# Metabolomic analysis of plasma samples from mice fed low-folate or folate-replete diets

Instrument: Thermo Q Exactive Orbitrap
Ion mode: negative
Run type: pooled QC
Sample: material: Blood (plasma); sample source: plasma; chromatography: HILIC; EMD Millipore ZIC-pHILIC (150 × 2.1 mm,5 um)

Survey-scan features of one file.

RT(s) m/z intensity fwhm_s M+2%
1105 595.787 3.0e4 10 -
1105 236.977 2.5e4 7 -
1106 644.748 5.1e4 12 -
1106 766.688 4.7e4 11 -
1106 131.013 4.3e4 12 -
1106 424.830 4.0e4 12 -
1106 458.833 2.5e4 18 -
1106 872.653 2.4e4 12 -
1107 366.845 2.2e5 30 -
1107 432.817 2.0e5 28 -
1107 538.781 8.2e4 15 -
1107 578.775 5.2e4 13 -
1107 660.722 3.6e4 15 -
1107 782.662 3.4e4 13 -
1107 493.786 3.3e4 10 -
1107 418.841 3.3e4 15 -
1107 312.876 3.2e4 29 -
1107 485.799 3.2e4 11 -
1107 474.807 2.6e4 19 -
1107 230.931 2.3e4 15 -
1107 700.716 2.3e4 9 -
1109 178.935 2.2e5 36 -
1109 472.810 1.3e5 18 -
1109 200.942 1.1e5 23 -
1109 554.756 7.6e4 21 -
1109 594.748 4.0e4 17 -
1109 352.869 2.9e4 22 -
1109 904.600 2.4e4 9 -
1109 556.755 2.3e4 16 -
1109 599.751 2.3e4 5 -
1110 182.932 1.3e5 22 -
1110 488.783 9.7e4 22 -
1110 140.940 3.4e4 19 -
1110 154.063 2.6e4 36 -
1111 798.636 3.0e4 16 -
1112 121.030 2.4e5 26 -
1112 139.976 1.8e5 17 -
1112 448.791 1.7e5 22 -
1112 198.906 1.5e5 13 -
1112 222.924 8.1e4 18 -
1112 162.948 5.1e4 19 -
1112 610.724 3.9e4 17 -
1112 368.843 3.7e4 30 -
1112 676.698 3.7e4 18 -
1112 172.918 3.0e4 29 -
1112 97.984 2.8e4 19 -
1112 814.609 2.5e4 17 -
1112 588.702 2.4e4 12 -
1112 304.870 2.4e4 28 -
1112 830.582 2.2e4 15 -
1113 156.952 2.0e5 22 -
1113 154.916 1.4e5 13 -
1113 504.757 8.8e4 18 -
1113 278.852 6.9e4 16 -
1113 74.968 6.7e4 17 -
1113 262.878 6.4e4 24 -
1113 570.730 6.3e4 17 -
1113 344.824 5.8e4 21 -
1113 586.704 5.7e4 16 -
1113 246.905 4.6e4 34 -
1113 466.763 4.6e4 17 -
1113 400.791 4.2e4 15 -
1113 172.926 3.8e4 13 -
1113 602.677 3.5e4 9 -
1113 506.755 3.2e4 15 -
1113 482.737 3.1e4 13 -
1113 320.844 3.1e4 16 -
1113 434.815 3.1e4 26 -
1113 490.781 2.9e4 22 -
1113 626.698 2.8e4 15 -
1115 398.793 1.3e5 16 -
1115 480.739 8.5e4 15 -
1115 292.828 7.5e4 12 -
1115 328.850 5.2e4 27 -
1115 216.916 4.2e4 17 -
1115 496.712 3.3e4 13 -
1115 336.818 3.1e4 11 -
1115 536.705 2.3e4 12 -
1116 358.800 1.5e5 15 -
1116 238.860 7.8e4 13 -
1116 520.731 6.2e4 15 -
1116 414.767 6.2e4 12 -
1116 360.798 4.6e4 13 -
1116 692.671 3.1e4 16 -
1116 572.729 2.4e4 19 -
1116 522.729 2.3e4 16 -
1116 294.826 2.2e4 11 -
1117 382.819 2.1e5 21 -
1117 464.765 1.4e5 17 -
1117 384.817 4.6e4 21 -
1117 450.789 3.9e4 19 -
1117 374.774 3.4e4 12 -
1117 708.644 2.8e4 12 -
1118 94.978 2.7e4 28 -
1120 235.122 3.8e4 29 -
1120 482.779 3.0e4 24 -
1122 94.993 2.3e5 51 -
1122 498.752 2.2e4 16 -
1124 134.973 2.9e4 11 -
1126 80.965 2.4e5 21 -
